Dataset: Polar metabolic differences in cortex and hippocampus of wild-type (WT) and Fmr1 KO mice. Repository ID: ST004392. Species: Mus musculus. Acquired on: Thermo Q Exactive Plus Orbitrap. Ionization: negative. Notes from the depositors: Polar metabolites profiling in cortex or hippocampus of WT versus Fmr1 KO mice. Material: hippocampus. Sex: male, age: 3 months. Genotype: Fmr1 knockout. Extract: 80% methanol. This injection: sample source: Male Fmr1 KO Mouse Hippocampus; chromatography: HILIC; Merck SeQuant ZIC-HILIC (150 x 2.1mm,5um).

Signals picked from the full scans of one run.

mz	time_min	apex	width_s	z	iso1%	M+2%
123.044	12.67	1.9e5	41	-	-	-
203.088	12.67	8.8e4	23	-	-	-
364.027	12.67	6.0e4	15	-	-	-
216.051	12.67	5.9e4	19	-	-	-
440.022	12.67	3.6e4	13	1	9	-
149.060	12.67	3.2e4	141	-	-	-
313.186	12.68	2.2e5	22	-	-	-
88.039	12.70	3.3e5	9	-	-	-
146.045	12.70	7.6e4	70	-	-	-
243.081	12.70	5.6e4	25	1	23	-
284.041	12.70	4.4e4	15	-	-	-
185.090	12.72	7.0e4	23	-	-	-
287.039	12.72	4.1e4	25	-	-	-
140.071	12.72	3.2e4	61	-	-	-
107.035	12.75	2.3e5	9	-	-	-
209.009	12.75	1.0e5	26	-	-	-
94.037	12.75	9.5e4	12	-	-	-
131.035	12.75	3.9e4	6	-	-	-
187.062	12.75	3.1e4	9	-	-	-
165.018	12.77	1.2e5	33	-	-	-
143.107	12.80	2.8e5	7	-	-	-
328.059	12.84	5.3e4	135	-	-	-
116.958	12.84	3.0e4	17	-	-	-
130.086	12.87	2.2e5	6	-	-	-
129.091	12.89	2.3e5	15	-	-	-
145.050	12.89	9.6e4	7	-	-	-
166.053	12.94	3.2e5	31	-	-	-
131.081	12.94	1.4e5	6	-	-	-
130.086	12.97	1.9e5	12	-	-	-
94.992	12.97	1.0e5	82	-	-	-
173.117	12.97	4.0e4	182	-	-	-
116.079	12.97	3.2e4	26	-	-	-
145.051	13.06	1.1e5	10	-	-	-
148.051	13.06	1.0e5	42	-	-	-
131.035	13.06	5.7e4	4	-	-	-
107.024	13.06	5.6e4	7	-	-	-
150.066	13.06	5.0e4	26	-	-	-
175.062	13.06	4.7e4	15	-	-	-
124.050	13.06	4.7e4	17	-	-	-
125.034	13.06	4.2e4	10	-	-	-
202.073	13.06	3.4e4	7	-	-	-
149.046	13.06	3.3e4	17	-	-	-
93.008	13.06	3.1e4	10	-	-	-
129.091	13.09	2.3e5	15	1	13	-
147.067	13.09	4.1e4	6	-	-	-
189.077	13.09	3.4e4	10	-	-	-
177.077	13.09	3.0e4	17	-	-	-
130.086	13.16	2.0e5	7	-	-	-
88.039	13.18	3.4e5	10	-	-	-
143.107	13.18	3.2e5	16	-	-	-
315.045	13.18	4.2e4	22	-	-	-
164.115	13.18	3.0e4	77	-	-	-
178.059	13.21	1.8e5	25	-	-	-
174.954	13.21	1.2e5	152	-	-	-
154.061	13.21	8.2e4	111	-	-	-
213.084	13.21	6.2e4	22	-	-	-
144.056	13.21	3.2e4	19	-	-	-
160.051	13.21	3.1e4	13	-	-	-
215.128	13.21	3.1e4	33	-	-	-
110.999	13.21	3.0e4	177	-	-	-
107.035	13.23	2.4e5	19	-	-	-
130.040	13.23	7.5e4	20	-	-	-
157.051	13.23	6.2e4	9	-	-	-
189.077	13.23	4.1e4	15	-	-	-
93.008	13.23	3.0e4	6	-	-	-
369.198	13.26	1.1e5	16	-	-	-
293.063	13.26	9.5e4	22	-	-	-
174.101	13.26	5.6e4	20	-	-	-
233.924	13.26	5.4e4	42	-	-	-
253.077	13.26	5.0e4	26	-	-	-
391.180	13.26	3.2e4	16	1	10	-
195.086	13.28	2.5e5	26	-	-	-
235.079	13.28	1.0e5	23	-	-	-
156.077	13.28	9.1e4	23	-	-	-
229.062	13.28	3.8e4	19	-	-	-
116.958	13.28	3.3e4	26	-	-	-
234.921	13.28	3.3e4	74	-	-	-
211.060	13.28	3.1e4	20	-	-	-
232.924	13.30	2.7e5	180	-	-	-
292.892	13.31	6.3e4	149	-	-	-
301.051	13.33	5.2e4	25	-	-	-
145.051	13.35	1.2e5	22	-	-	-
131.034	13.35	9.7e4	6	-	-	-
110.035	13.35	6.4e4	7	-	-	-
186.078	13.35	5.0e4	16	-	-	-
143.107	13.38	3.1e5	7	-	-	-
130.086	13.38	1.8e5	12	-	-	-
96.968	13.40	3.4e5	10	-	-	-
133.991	13.40	3.8e4	150	-	-	-
411.090	13.40	3.2e4	141	-	-	-
100.039	13.43	3.4e4	41	-	-	-
166.053	13.45	3.1e5	6	-	-	-
95.979	13.45	1.3e5	237	-	-	-
78.958	13.47	3.2e5	12	-	-	-
96.968	13.55	3.3e5	6	-	-	-
115.076	13.55	2.8e5	6	-	-	-
121.040	13.57	1.8e5	104	-	-	-
130.086	13.57	1.8e5	12	-	-	-
145.051	13.57	8.1e4	6	-	-	-
167.057	13.60	3.2e4	171	-	-	-
196.976	13.64	3.6e4	19	-	-	-
169.085	13.64	3.0e4	15	-	-	-
110.035	13.67	4.4e4	7	-	-	-
149.046	13.67	3.6e4	12	-	-	-
145.051	13.69	1.2e5	9	-	-	-
131.035	13.69	9.2e4	6	-	-	-
130.040	13.69	7.2e4	37	-	-	-
105.045	13.69	6.6e4	10	-	-	-
150.066	13.69	5.3e4	9	-	-	-
147.067	13.69	4.9e4	12	-	-	-
310.902	13.69	4.6e4	79	-	-	-
93.008	13.69	4.5e4	9	-	-	-
162.066	13.69	4.4e4	10	-	-	-
189.077	13.69	3.8e4	9	-	-	-
144.056	13.69	3.6e4	18	-	-	-
187.062	13.69	3.4e4	10	-	-	-
202.073	13.69	3.1e4	16	-	-	-
208.934	13.74	7.8e4	134	-	-	-
130.086	13.77	1.7e5	22	-	-	-
74.992	13.79	1.5e5	83	-	-	-
96.976	13.79	8.7e4	89	-	-	-
187.119	13.79	3.2e4	16	-	-	-
78.958	13.82	2.7e5	10	-	-	-
115.076	13.84	2.8e5	6	-	-	-
143.107	13.86	2.7e5	6	-	-	-
131.035	13.86	7.3e4	4	-	-	-
118.040	13.86	6.9e4	18	-	-	-
133.051	13.86	5.6e4	18	-	-	-
189.077	13.86	5.2e4	7	-	-	-
125.035	13.86	4.9e4	28	-	-	-
202.073	13.86	4.8e4	4	-	-	-
235.953	13.86	4.1e4	174	-	-	-
172.062	13.86	3.8e4	10	-	-	-
149.046	13.89	3.6e4	18	-	-	-
129.091	13.91	2.2e5	12	-	-	-
88.039	13.99	3.2e5	20	-	-	-
143.107	13.99	3.1e5	6	-	-	-
96.968	14.03	2.9e5	12	-	-	-
210.931	14.03	3.9e4	92	-	-	-
123.044	14.06	1.7e5	121	-	-	-
138.940	14.06	3.3e4	153	-	-	-
128.034	14.08	1.9e5	28	-	-	-
114.932	14.08	4.7e4	13	-	-	-
198.923	14.08	4.0e4	104	-	-	-
130.086	14.13	1.7e5	12	-	-	-
152.926	14.13	3.1e4	76	-	-	-
78.958	14.18	2.7e5	9	-	-	-
607.145	14.18	3.2e4	4	-	-	-
97.039	14.18	3.0e4	16	-	-	-
136.051	14.21	9.3e4	10	-	-	-
150.066	14.21	5.8e4	35	-	-	-
140.071	14.21	3.2e4	25	-	-	-
674.829	14.21	3.6e4	10	-	-	-
129.091	14.25	2.4e5	9	-	-	-
109.039	14.25	2.3e5	58	-	-	-
145.051	14.25	1.5e5	16	-	-	-
148.051	14.25	1.0e5	48	-	-	-
157.051	14.25	7.7e4	31	-	-	-
146.035	14.25	3.6e4	7	-	-	-
177.077	14.25	3.5e4	7	-	-	-
172.062	14.25	3.5e4	34	-	-	-
127.050	14.25	3.4e4	16	-	-	-
131.035	14.28	1.1e5	6	-	-	-
175.062	14.28	6.8e4	31	-	-	-
187.062	14.28	5.1e4	10	-	-	-
119.024	14.28	4.8e4	10	-	-	-
93.008	14.28	3.8e4	10	-	-	-
146.071	14.28	3.8e4	10	-	-	-
201.077	14.28	3.3e4	10	-	-	-
143.107	14.33	3.3e5	7	-	-	-
88.039	14.33	2.9e5	10	-	-	-
177.077	14.35	3.3e4	6	-	-	-
116.927	14.38	1.3e5	69	-	-	-
94.992	14.40	1.6e5	86	-	-	-
131.034	14.40	4.4e4	7	-	-	-
129.091	14.42	2.4e5	6	-	-	-
313.931	14.42	4.5e4	147	-	-	-
99.019	14.42	3.2e4	12	-	-	-
74.992	14.50	1.6e5	70	-	-	-
162.960	14.50	1.1e5	73	-	-	-
131.035	14.52	6.6e4	6	-	-	-
177.077	14.52	3.8e4	15	-	-	-
120.056	14.55	1.0e5	107	-	-	-
216.089	14.55	3.3e4	13	-	-	-
112.050	14.59	2.4e5	19	-	-	-
130.086	14.59	1.6e5	28	-	-	-
131.035	14.59	6.8e4	4	-	-	-
286.912	14.59	4.2e4	81	-	-	-
93.008	14.59	3.7e4	15	-	-	-
107.035	14.62	3.1e5	15	-	-	-
116.927	14.62	3.1e5	12	-	-	-
145.051	14.62	1.5e5	16	-	-	-
149.046	14.62	4.1e4	16	-	-	-
201.077	14.62	3.3e4	10	-	-	-
113.034	14.62	3.2e4	53	-	-	-
166.061	14.62	3.0e4	15	-	-	-
78.958	14.64	2.5e5	12	-	-	-
96.968	14.67	2.7e5	12	-	-	-
83.024	14.67	1.7e5	39	-	-	-
129.091	14.74	2.3e5	7	-	-	-
162.960	14.74	1.2e5	91	-	-	-
128.034	14.77	1.8e5	37	-	-	-
78.958	14.79	2.3e5	12	-	-	-
99.019	14.84	3.9e4	22	-	-	-
129.091	14.86	2.5e5	18	-	-	-
121.040	14.86	2.3e5	42	-	-	-
132.056	14.86	2.2e5	76	-	-	-
83.024	14.86	2.1e5	10	-	-	-
145.051	14.86	2.1e5	7	-	-	-
94.992	14.86	1.9e5	25	-	-	-
148.051	14.86	1.6e5	10	-	-	-
122.035	14.86	1.6e5	6	-	-	-
131.035	14.86	1.5e5	6	-	-	-
134.035	14.86	1.4e5	10	-	-	-
136.051	14.86	1.3e5	10	-	-	-
91.029	14.86	1.3e5	25	-	-	-
121.051	14.86	1.2e5	12	-	-	-
163.062	14.86	1.2e5	7	-	-	-
175.062	14.86	1.2e5	6	-	-	-
118.040	14.86	1.1e5	7	-	-	-
157.051	14.86	1.1e5	12	-	-	-
92.024	14.86	1.1e5	13	-	-	-
105.045	14.86	9.8e4	29	-	-	-
130.040	14.86	9.3e4	18	-	-	-
133.051	14.86	9.1e4	12	-	-	-
107.024	14.86	7.5e4	9	-	-	-
137.035	14.86	7.2e4	12	-	-	-
147.067	14.86	7.1e4	13	-	-	-
162.066	14.86	6.6e4	12	-	-	-
186.078	14.86	6.4e4	9	-	-	-
124.050	14.86	6.3e4	10	-	-	-
110.035	14.86	6.3e4	10	-	-	-
150.066	14.86	6.1e4	18	-	-	-
125.034	14.86	5.8e4	9	-	-	-
93.008	14.86	5.6e4	13	-	-	-
172.062	14.86	5.2e4	6	-	-	-
144.056	14.86	5.1e4	16	-	-	-
164.046	14.86	5.0e4	6	-	-	-
198.078	14.86	4.9e4	9	-	-	-
178.061	14.86	4.4e4	9	-	-	-
138.066	14.86	4.3e4	7	-	-	-
202.073	14.86	4.2e4	9	-	-	-
133.040	14.86	4.1e4	25	-	-	-
216.089	14.86	4.0e4	4	-	-	-
160.051	14.86	3.8e4	28	-	-	-
146.071	14.86	3.7e4	18	-	-	-
139.050	14.86	3.7e4	23	-	-	-
135.055	14.86	3.6e4	10	-	-	-
119.024	14.86	3.6e4	42	-	-	-
173.046	14.86	3.6e4	13	-	-	-
150.030	14.86	3.4e4	9	-	-	-
96.984	14.86	3.2e4	9	-	-	-
151.050	14.86	3.2e4	6	-	-	-
127.050	14.86	3.1e4	9	-	-	-
201.077	14.86	3.1e4	10	-	-	-
114.018	14.86	3.1e4	67	-	-	-
123.019	14.86	3.0e4	9	-	-	-
130.086	14.89	1.4e5	7	-	-	-
91.029	14.94	6.9e4	12	-	-	-
105.935	14.96	5.7e4	39	-	-	-
216.921	14.96	3.0e4	54	-	-	-
172.976	15.06	3.8e4	151	-	-	-
91.029	15.11	7.1e4	4	-	-	-
88.039	15.13	2.5e5	7	-	-	-
131.035	15.13	7.7e4	10	-	-	-
130.086	15.16	1.6e5	22	-	-	-
143.107	15.18	3.3e5	32	-	-	-
129.091	15.18	2.7e5	10	-	-	-
112.050	15.18	2.6e5	20	-	-	-
128.034	15.18	1.5e5	9	-	-	-
117.927	15.20	1.6e5	23	-	-	-
115.075	15.23	3.2e5	6	-	-	-
94.992	15.25	2.0e5	19	-	-	-
131.035	15.30	5.0e4	7	-	-	-
119.024	15.30	3.7e4	20	-	-	-
136.051	15.35	1.2e5	16	-	-	-
131.035	15.35	7.1e4	7	-	-	-
149.046	15.35	4.9e4	10	-	-	-
198.078	15.35	3.1e4	22	-	-	-
201.077	15.35	3.0e4	12	-	-	-
107.035	15.37	3.0e5	22	-	-	-
109.039	15.37	2.7e5	22	-	-	-
130.086	15.37	1.6e5	7	-	-	-
145.051	15.37	1.3e5	31	-	-	-
91.029	15.37	9.3e4	37	-	-	-
108.019	15.37	7.1e4	51	-	-	-
97.039	15.37	3.5e4	37	-	-	-
146.071	15.37	3.1e4	10	-	-	-
114.018	15.37	3.0e4	42	-	-	-
138.066	15.37	3.0e4	28	-	-	-
112.050	15.40	2.4e5	9	-	-	-
177.077	15.40	4.2e4	9	-	-	-
144.056	15.40	3.1e4	20	-	-	-
129.091	15.42	2.4e5	18	-	-	-
133.040	15.42	3.4e4	18	-	-	-
202.073	15.42	3.1e4	31	-	-	-
94.992	15.45	2.2e5	10	-	-	-
117.927	15.47	1.7e5	18	-	-	-
216.089	15.50	3.0e4	19	-	-	-
112.050	15.52	2.1e5	9	-	-	-
190.073	15.52	3.0e4	19	-	-	-
131.035	15.55	1.1e5	4	-	-	-
107.024	15.55	7.5e4	9	-	-	-
135.055	15.55	3.4e4	7	-	-	-
177.077	15.55	3.0e4	15	-	-	-
94.992	15.59	2.5e5	16	-	-	-
131.070	15.59	3.2e4	76	-	-	-
125.899	15.62	3.1e4	13	-	-	-
125.096	15.62	3.0e4	72	-	-	-
143.107	15.64	3.2e5	35	-	-	-
88.039	15.64	2.6e5	16	-	-	-
112.050	15.64	2.3e5	10	-	-	-
117.927	15.64	2.0e5	15	-	-	-
128.034	15.64	1.7e5	35	-	-	-
131.035	15.64	6.8e4	10	-	-	-
78.958	15.67	2.0e5	10	-	-	-
125.899	15.79	3.0e4	10	-	-	-
107.933	15.86	3.9e4	82	-	-	-
131.035	15.89	5.9e4	9	-	-	-
129.091	15.91	2.7e5	15	-	-	-
78.958	15.91	1.8e5	7	-	-	-
130.086	15.91	1.5e5	34	-	-	-
549.105	15.94	1.5e5	3	1	25	-
131.034	15.94	3.9e4	20	-	-	-
274.049	15.94	3.7e4	4	-	-	-
94.992	15.96	2.6e5	18	-	-	-
117.927	16.01	2.1e5	4	-	-	-
88.039	16.08	2.8e5	12	-	-	-
130.086	16.08	1.5e5	7	-	-	-
143.107	16.11	3.4e5	23	-	-	-
125.899	16.11	3.2e4	20	-	-	-
130.094	16.11	3.0e4	20	-	-	-
130.086	16.15	1.6e5	22	-	-	-
88.039	16.25	2.7e5	18	-	-	-
117.927	16.25	2.1e5	15	-	-	-
148.051	16.25	1.3e5	9	-	-	-
122.035	16.25	1.1e5	7	-	-	-
145.051	16.25	9.7e4	7	-	-	-
134.035	16.25	8.1e4	9	-	-	-
136.051	16.25	7.5e4	9	-	-	-
175.062	16.25	5.6e4	7	-	-	-
189.077	16.25	3.8e4	7	-	-	-
110.035	16.25	3.5e4	7	-	-	-
124.050	16.25	3.2e4	12	-	-	-
164.954	16.25	3.1e4	19	-	-	-
143.107	16.28	3.3e5	6	-	-	-
107.035	16.28	3.0e5	7	-	-	-
129.091	16.28	3.0e5	7	-	-	-
121.051	16.28	8.3e4	7	-	-	-
130.040	16.28	8.2e4	9	-	-	-
131.035	16.28	7.8e4	6	-	-	-
92.024	16.28	6.8e4	7	-	-	-
118.040	16.28	6.5e4	9	-	-	-
157.051	16.28	5.9e4	13	-	-	-
133.051	16.28	5.1e4	10	-	-	-
162.066	16.28	4.7e4	9	-	-	-
147.067	16.28	4.3e4	10	-	-	-
119.024	16.28	4.3e4	7	-	-	-
107.024	16.28	4.2e4	7	-	-	-
160.051	16.28	3.9e4	7	-	-	-
186.078	16.28	3.8e4	7	-	-	-
172.062	16.28	3.7e4	6	-	-	-
149.046	16.28	3.7e4	7	-	-	-
93.008	16.28	3.7e4	7	-	-	-
198.078	16.28	3.1e4	13	-	-	-
177.077	16.28	3.0e4	7	-	-	-
94.992	16.35	2.8e5	4	-	-	-
145.051	16.40	1.1e5	6	-	-	-
129.091	16.45	2.5e5	6	-	-	-
